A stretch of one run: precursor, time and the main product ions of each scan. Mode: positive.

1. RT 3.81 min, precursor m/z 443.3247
m/z: 86.102 136.080 120.086 185.169 206.121 169.137 173.133 213.164 229.157 183.153 299.141 231.173 159.095 171.153 245.189 70.072 197.134 211.149 116.075 110.076 72.087 147.048 132.085 199.183 317.152 277.195 199.146 328.226 129.105 137.067 201.127 130.070 186.173 249.165 441.221 244.169
Height: 10000 7798 6504 6260 4856 4412 3325 3101 2661 2632 2520 2448 2424 2302 1888 1688 1637 1633 1550 1492 1469 1428 1396 1350 1334 1299 1263 1130 1035 1027 1023 1003 995 980 944 937

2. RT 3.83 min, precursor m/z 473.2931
m/z: 187.148 200.143 86.102 120.085 263.142 116.076 229.158 215.143 201.129 228.138 155.122 217.139 229.123 206.121 245.189 183.117 199.185 141.107 70.071 185.169 159.096 233.168 143.121 172.120 110.075 136.081 101.076 209.167 130.068 227.179 129.108 104.056 173.133 183.151 157.137 230.161
Height: 10000 9097 8340 7368 5264 4338 4077 3374 3145 3049 2878 2103 1971 1864 1864 1750 1733 1644 1530 1168 1014 998 932 908 906 840 800 800 764 717 670 666 659 640 627 626

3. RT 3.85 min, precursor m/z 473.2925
m/z: 187.148 200.144 86.102 120.086 263.143 229.159 116.075 215.142 201.127 206.122 228.138 155.123 217.141 183.117 229.122 245.189 141.108 70.072 322.217 185.168 197.133 169.139 159.095 172.119 136.080 233.169 72.087 157.138 110.077 243.136 199.185 213.164 121.089 264.146 183.155 143.124
Height: 10000 8071 6841 6704 4998 4280 3394 3237 2974 2482 2427 2124 1780 1696 1443 1267 1208 1171 1143 1120 1118 1035 1023 907 892 848 833 825 820 818 782 770 726 698 694 690

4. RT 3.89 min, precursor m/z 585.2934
m/z: 166.054 585.294 295.169 138.059 167.058 541.267 120.086 122.065 251.142 126.060 296.171 116.075 86.102 542.272 323.163 263.143 215.143
Height: 10000 4468 2369 1109 958 854 839 661 536 507 507 505 435 422 421 399 317

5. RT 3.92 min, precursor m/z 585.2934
m/z: 166.054 585.294 295.168 138.059 120.085 167.057 541.268 86.102 251.143 122.065 116.076 126.059 263.144 296.172 342.206 136.079 108.049 412.259 170.122
Height: 10000 4001 2330 1436 1125 952 721 627 607 586 581 499 468 394 376 354 349 339 314

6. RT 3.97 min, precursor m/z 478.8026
m/z: 223.159 110.076 187.148 120.086 251.153 86.102 136.080 147.118 185.170 116.076 263.144 130.092 215.142 178.139 213.164 380.212 398.221 72.087 246.185 231.116 129.107 84.086 362.209 330.185 173.133 233.167 166.090 261.164 265.155 224.163 201.126 344.199 249.127 159.098 252.156 171.152
Height: 10000 9521 9375 9346 6953 4968 4163 4119 3799 3669 3435 3240 3054 2805 2764 2421 2108 2061 1804 1649 1580 1572 1512 1473 1443 1414 1279 1210 1202 1191 1135 1035 1016 989 948 864

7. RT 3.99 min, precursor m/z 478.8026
m/z: 120.085 187.148 185.169 223.159 110.076 86.102 251.153 213.164 116.076 263.141 147.118 215.143 130.091 136.080 265.159 166.090 178.136 380.210 173.133 201.127 129.107 72.087 246.185 224.164 261.163 233.168 231.116 252.157 171.153 159.095 84.086 398.221 121.087 362.210 344.199 138.069
Height: 10000 9629 8716 8501 7646 5674 5601 5366 4087 3689 3499 3242 2920 2847 2314 2175 2031 1897 1884 1693 1635 1582 1437 1420 1381 1335 1270 1233 1209 1198 1133 1092 1072 1066 1018 1010

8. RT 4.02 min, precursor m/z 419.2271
m/z: 419.228 347.207 348.211 159.096 120.085 86.102 110.075 130.070 144.087 258.166 292.230 72.088 70.073
Height: 10000 9697 2169 682 556 543 538 490 397 396 310 298 293

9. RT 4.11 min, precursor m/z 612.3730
m/z: 157.138 242.155 185.133 86.101 536.265 229.157 227.106 272.163 327.243 393.243 318.180 270.185 355.237 171.117 411.254 431.262 518.254 340.187 143.123 466.236 215.142 148.008 333.064 500.247 204.138 120.085 301.153 534.217 187.147 454.304 158.141 341.224 284.199 454.229 460.251 147.117
Height: 10000 7266 4524 4375 4309 3638 3442 3313 3103 2991 2786 2651 2426 2264 2163 2153 2007 2004 1974 1952 1881 1689 1682 1388 1357 1339 1259 1259 1249 1246 1234 1194 1181 1103 1091 1071

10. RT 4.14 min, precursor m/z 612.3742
m/z: 466.236 467.241 468.249 229.159 536.269 591.316 393.241 272.165 344.175 215.142 359.160 462.268 86.102 592.319 343.167 242.153 148.009 157.137 518.259 120.085 185.132 171.117 187.148 469.254 411.251 227.105 143.122 478.264 270.183 460.256 333.063 360.166 337.252 394.211 263.141 609.334
Height: 10000 5884 3970 3584 3184 2303 2150 2083 1833 1798 1774 1755 1700 1583 1539 1514 1438 1261 1246 1205 1134 1130 1123 1060 980 903 879 859 852 839 834 830 756 747 711 689

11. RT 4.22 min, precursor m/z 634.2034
m/z: 536.237 537.240 534.220 554.247 538.236 522.248 518.227 535.221 263.142
Height: 10000 3176 1461 751 739 481 431 411 305

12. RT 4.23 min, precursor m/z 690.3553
m/z: 199.184 227.179 86.101 120.086 404.196 110.076 443.289 183.153 227.108 211.148 200.188 536.237 195.091 556.252 461.217 304.170 383.268 386.183 584.248 425.694 624.279 213.165 228.184 358.153 157.102 185.170 199.112 167.097 426.196 270.188 70.072 215.144 312.198 443.202 447.194 239.118
Height: 10000 6958 4307 3938 1825 1768 1722 1609 1570 1530 1525 1516 1488 1379 1306 1157 1123 1081 985 971 945 833 826 802 800 786 772 751 734 732 718 690 685 676 645 638

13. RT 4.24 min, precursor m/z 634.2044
m/z: 536.237 537.240 534.222 538.238 554.247 535.225 522.248 518.224 552.232
Height: 10000 3064 1318 945 928 461 341 313 312

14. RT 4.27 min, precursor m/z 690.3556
m/z: 199.184 443.290 227.179 86.102 211.148 183.153 541.308 536.236 120.085 233.155 312.195 279.174 444.293 217.140 263.142 110.076 251.180 552.208 245.133 116.075 537.243 426.239 70.071 200.184 215.142 542.307 227.106 342.184 584.251 461.216 534.205 270.186 554.235 624.283 195.092 383.268
Height: 10000 6235 6025 5415 5005 4783 4272 3857 3806 3259 2983 2703 2192 1959 1893 1814 1725 1720 1472 1407 1407 1388 1375 1375 1360 1272 1262 1248 1216 1174 1155 1136 1136 1127 1080 1080

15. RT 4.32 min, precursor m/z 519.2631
m/z: 136.080 110.076 249.163 120.085 209.143 126.027 386.189 86.102 137.083 237.137 229.158 513.246 235.111 119.053 337.255 376.188 263.107 263.143 91.060 116.075 229.122 338.260 250.165 166.065 387.191 161.139 159.120 210.145 251.154
Height: 10000 2703 1829 1730 1311 1207 1152 1091 1013 883 856 848 753 692 626 509 499 492 455 446 380 365 364 341 324 318 310 303 301

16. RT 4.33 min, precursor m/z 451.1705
m/z: 387.078 369.068 110.076 156.080 437.305 448.226 120.087 388.081 369.197 324.153 449.221 136.082 351.185 436.288 376.204 370.068 449.258 130.071 435.286 389.284 84.087 133.104 285.111 86.102 159.123 288.197 126.028 243.211 116.075 229.080 136.063 180.104 277.221 265.135 151.116 157.104
Height: 10000 9268 4399 3391 2374 2203 2118 2058 2052 1781 1669 1636 1564 1537 1504 1333 1293 1279 1260 1207 1187 1147 1003 970 930 917 871 858 851 838 825 798 798 785 771 765

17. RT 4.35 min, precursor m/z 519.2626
m/z: 136.080 110.076 209.143 249.163 120.086 386.186 137.083 86.102 237.139 126.026 513.249 119.054 235.112 91.059 251.156 337.256 263.106 166.065 376.192 229.123 398.225 250.166 229.162 277.158 462.264 517.300 161.137 233.169
Height: 10000 3245 1412 1387 1260 1074 1004 945 911 866 633 601 589 532 500 488 441 426 425 424 388 336 334 334 331 331 325 300

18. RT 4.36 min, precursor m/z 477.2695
m/z: 477.269 405.249 406.253 351.188 369.199 451.166 247.087 120.086 387.206 352.192 370.203 333.178 116.074 407.249 229.079
Height: 10000 7158 1616 1207 943 629 578 434 335 327 301 296 263 261 234

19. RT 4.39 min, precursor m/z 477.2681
m/z: 477.269 405.248 351.186 406.249 369.199 120.086 247.089 352.194 333.176 86.103 147.117 229.078 263.139 475.224 433.156 110.074 387.210 223.157 273.104 145.106 451.167 227.148 107.091 208.066 116.075 407.255 199.152 319.248 343.163 225.167 124.079 370.199 126.027 152.058 462.268 271.124
Height: 10000 8882 2474 1840 1263 863 751 656 583 491 443 420 411 411 400 392 392 385 372 368 355 353 344 342 338 334 321 301 299 291 288 288 282 282 280 275

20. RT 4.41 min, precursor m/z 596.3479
m/z: 344.175 343.168 345.178 593.334 468.251 469.257 594.338 470.266 462.270 337.256 346.181 463.272 471.270
Height: 10000 4656 3394 3054 1995 1722 1593 1528 1200 572 473 403 342

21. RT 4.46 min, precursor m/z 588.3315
m/z: 343.168 344.173 466.236 199.184 467.243 120.086 86.102 468.250
Height: 10000 2222 693 567 553 541 412 313

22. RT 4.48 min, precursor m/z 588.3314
m/z: 343.168 344.173 199.185 466.235 120.086 467.243 86.102 227.107
Height: 10000 2389 699 620 610 587 466 301

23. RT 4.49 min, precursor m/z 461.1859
m/z: 461.188 304.195 120.085 372.157 286.184 373.150 384.157 364.142 137.065 459.281 323.108 393.159 336.112 459.243 86.101 271.101 305.195 136.067 84.050 130.057 439.174 332.122 418.270 250.145 314.111 393.663 152.061 159.120 133.108 452.174 305.118 126.027 307.098 110.075 107.091 102.061
Height: 10000 3250 2123 1967 1630 1598 1593 1451 1373 1250 1205 1173 1109 991 917 904 872 862 803 803 781 767 744 694 689 689 667 657 639 607 584 557 552 529 516 511

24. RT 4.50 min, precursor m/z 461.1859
m/z: 461.185 304.193 137.065 120.086 459.276 136.066 130.054 373.148 372.155 286.183 116.074 86.102 384.153 228.052 364.148 148.066 84.050 350.136 314.109 323.115 152.061 102.059 393.664 250.151 308.105 418.276 459.236 171.124 155.086 126.025 367.120 121.104 151.117 239.179 277.217 331.138
Height: 10000 3181 2551 2458 1837 1808 1759 1744 1595 1458 1379 1326 1321 1246 1202 1182 1074 1035 1005 936 892 833 833 754 754 749 749 739 734 729 714 704 690 690 680 680

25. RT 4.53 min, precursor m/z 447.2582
m/z: 375.237 447.258 376.242 134.030 124.080 351.187 110.076 140.111 156.082
Height: 10000 8940 2170 584 544 529 432 406 346

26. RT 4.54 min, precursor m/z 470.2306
m/z: 345.146 346.151 468.305 156.080 351.187 422.303 110.076 247.088 369.198 367.181 347.154 120.086 86.102 180.105 467.275 84.086 147.119 135.123 133.105 345.083 349.172 261.129
Height: 10000 1923 1700 1272 1106 833 825 710 663 661 564 493 435 433 394 378 357 337 326 318 312 302

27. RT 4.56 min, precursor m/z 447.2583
m/z: 375.238 447.259 376.240 445.262 110.076 351.187 369.198 140.112 136.066 124.080 156.083
Height: 10000 9751 1917 517 478 463 447 401 396 372 325

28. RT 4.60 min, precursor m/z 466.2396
m/z: 225.164 181.138 86.102 136.065 169.137 253.159 226.169 279.174 156.080 120.085 110.075 209.135 192.104 463.292 112.082 126.134 463.229 464.235 147.045 273.167 166.090 124.117 160.084 133.104 121.105 321.138 161.134 182.140 320.088 345.143 145.107 449.273 167.074 173.135 116.076 351.186
Height: 10000 5322 2386 1962 1808 1803 1616 1559 1525 1473 1451 1224 1207 1134 1117 1117 1117 1100 1071 1038 1021 1009 992 941 924 890 867 867 856 850 845 822 788 788 782 782

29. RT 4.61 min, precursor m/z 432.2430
m/z: 229.059 228.051 240.107 414.230 230.063 137.065 304.124 165.094 286.115 432.239 160.046 159.121 258.118 368.223 351.188 125.101 109.105 121.107 119.092 276.130 146.033 173.137 293.215 292.229 162.116 383.187 139.117 189.115 333.178 177.133 245.194 81.076 232.109 310.239 275.203 120.087
Height: 10000 7988 2700 2413 1567 1555 1555 1464 1332 1306 1285 1273 1187 1111 1091 1037 1000 917 880 834 817 797 788 784 771 763 742 730 709 701 672 668 656 647 639 635

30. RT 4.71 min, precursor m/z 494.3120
m/z: 312.198 287.167 330.209 258.189 245.157 491.284 313.195 304.194 419.263 186.154 376.213 492.288 412.289 136.080 349.171 161.064 165.059 174.094 277.219 288.168 159.086 430.293 395.262 177.057 394.275 157.069 331.210 203.073 120.087 314.188 171.085 159.121 151.115 182.085 134.065 241.162
Height: 10000 7905 6182 5264 5039 4377 3718 3604 3435 3022 2773 2396 2089 2036 2008 1927 1899 1759 1639 1571 1531 1515 1495 1411 1395 1387 1311 1306 1274 1262 1238 1230 1226 1198 1190 1187

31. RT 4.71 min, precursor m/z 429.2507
m/z: 429.256 337.202 427.274 137.063 139.115 216.109 242.124 338.205 115.044 414.234 351.188 146.032 170.104 316.159 369.204 145.105 120.083 133.105 300.128 121.106 144.090 93.076 349.170 250.145 199.150 119.091 116.073 220.145 270.155 258.117 293.209 367.187 413.311 427.195 169.104 269.198
Height: 10000 4329 2683 1486 1155 1004 923 892 713 703 688 667 625 621 590 579 530 502 485 439 439 428 414 407 400 379 376 369 362 355 351 334 334 334 330 330

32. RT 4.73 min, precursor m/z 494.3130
m/z: 312.199 330.209 287.167 313.184 258.189 245.156 376.214 304.193 491.285 412.287 349.170 419.264 136.081 186.152 331.210 165.058 174.095 180.106 157.068 492.290 134.064 161.063 151.116 277.216 394.278 203.074 182.086 395.268 147.121 109.105 284.202 331.086 491.330 95.090 359.187 267.178
Height: 10000 6665 6182 5317 4075 3708 3232 2878 2249 2175 2125 2029 1849 1766 1760 1737 1656 1573 1527 1497 1494 1483 1471 1381 1334 1324 1288 1151 1101 1081 1051 1035 958 935 935 925

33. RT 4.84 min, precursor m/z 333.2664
m/z: 95.091 109.106 228.051 279.236 135.121 121.105 261.225 81.076 93.075 107.090 123.122 133.106 161.138 243.215 147.121 149.138 131.090 79.060 173.137 119.091 163.152 145.106 139.116 159.123 153.132 209.157 105.075 137.138 135.084 91.060 97.071 97.107 149.103 155.110 83.092 177.170
Height: 10000 8179 7881 6948 5771 5332 5317 4883 4104 3652 3604 2393 2340 2330 2234 2198 2065 2061 1814 1752 1641 1597 1592 1534 1531 1335 1287 1287 1190 1185 1159 1154 1083 1039 995 986

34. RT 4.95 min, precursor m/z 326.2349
m/z: 133.106 86.101 132.106 149.138 93.075 107.090 159.121 135.120 177.131 151.115 131.090 91.059 117.074 105.073 153.132 81.076 135.084 109.071 79.060 119.090 95.092 195.142 134.111 97.071 121.107 123.087 83.056 147.121 95.053 262.223 109.108 149.100 178.136 107.055 227.089 121.067
Height: 10000 9673 7480 4648 4333 4333 4294 4275 3174 3132 2778 2089 2062 1909 1547 1443 1362 1313 1246 1152 1017 946 941 937 816 811 735 699 677 632 619 542 507 502 493 462

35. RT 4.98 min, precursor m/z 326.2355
m/z: 86.102 133.106 132.106 149.136 159.121 135.121 177.131 107.090 93.075 91.060 131.089 117.074 153.132 135.085 119.090 151.116 121.105 81.076 95.091 123.086 79.058 309.174 134.109 109.070 195.140 105.075 83.053 145.105 121.070 136.124 107.053 144.096 97.071 149.098 69.076 150.134
Height: 10000 8296 6841 4658 3687 3569 3442 3423 2888 2312 2307 2230 2177 2074 1927 1913 1519 1479 1315 1163 944 896 847 818 793 716 711 692 682 643 633 555 550 550 531 482

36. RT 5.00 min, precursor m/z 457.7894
m/z: 389.253 355.264 149.100 371.215 447.244 455.261 353.206 351.189 431.268 387.239 390.256 429.230 369.200 173.136 445.214 147.121 150.101 107.092 335.192 159.117 145.106 121.107 157.105 363.214 131.077 189.133 215.143 105.074 372.213 133.106 456.248 86.099 135.123 432.270 356.269 149.136
Height: 10000 1780 1685 1150 1117 1111 1015 994 970 958 811 795 732 687 673 640 624 582 567 546 537 534 528 522 501 492 486 480 459 447 429 417 402 390 375 366

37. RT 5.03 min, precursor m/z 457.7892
m/z: 389.254 149.101 455.262 447.245 363.216 355.265 390.255 369.198 387.239 147.121 107.091 159.120 189.134 353.202 429.233 131.074 121.106 351.188 173.137 431.265 145.105 456.261 95.093 161.136 109.104 228.051 175.152 149.137 123.123 448.241 72.087 157.106 133.105 356.269 201.134 337.253
Height: 10000 2546 2012 1903 1786 1169 1147 1110 1053 1030 985 963 906 850 850 797 782 778 756 726 718 662 605 605 594 568 564 534 530 530 504 497 455 451 444 444

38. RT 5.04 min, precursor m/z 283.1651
m/z: 224.129 215.123 206.119 159.122 233.133 105.075 200.117 145.105 269.111 147.122 187.111 119.090 161.137 121.106 271.125 133.106 269.195 196.115 191.107 197.112 251.100 157.106 203.064 91.060 143.090 190.098 93.075 109.106 95.091 185.136 81.077 185.054 143.060 175.033 181.094 135.122
Height: 10000 7939 6475 3196 3115 2534 2460 1887 1715 1611 1545 1489 1482 1455 1442 1421 1331 1304 1265 1254 1174 1094 1066 1031 1015 986 983 944 938 922 914 904 898 875 875 848

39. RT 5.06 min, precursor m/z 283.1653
m/z: 224.128 215.124 206.118 159.121 233.134 133.106 187.111 197.112 200.118 191.112 145.105 196.097 121.106 271.125 161.137 196.114 93.074 81.075 107.091 105.074 147.121 269.109 157.105 131.089 95.090 181.093 164.086 203.104 251.099 169.102 109.107 175.033 119.090 205.119 199.150 143.059
Height: 10000 7935 4858 2319 2145 1605 1561 1509 1434 1420 1214 1176 1164 1137 1117 1105 1090 1052 1043 996 984 955 928 925 916 896 893 831 822 819 816 804 801 787 784 766

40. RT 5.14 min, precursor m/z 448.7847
m/z: 447.244 429.235 355.266 159.122 430.235 446.282 411.222 337.256 161.137 147.121 356.269 373.276 445.229 135.122 133.107 173.137 145.105 121.105 105.075 124.082 446.783 119.091 95.091 199.153 195.140 81.075 163.116 140.112
Height: 10000 2964 2502 1278 803 768 689 670 649 641 592 577 513 509 492 470 451 431 427 394 381 351 342 341 338 332 324 322

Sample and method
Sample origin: Mus musculus
MS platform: impact
Treatment: uninfected control
Health: healthy
Time: day 64 post-infection
Material: feces
Method: LC-MS C18 positive ESI, maXis Impact
Extract: 50% methanol
Infection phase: post
Latitude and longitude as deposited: 32.84 N, 117.26 W
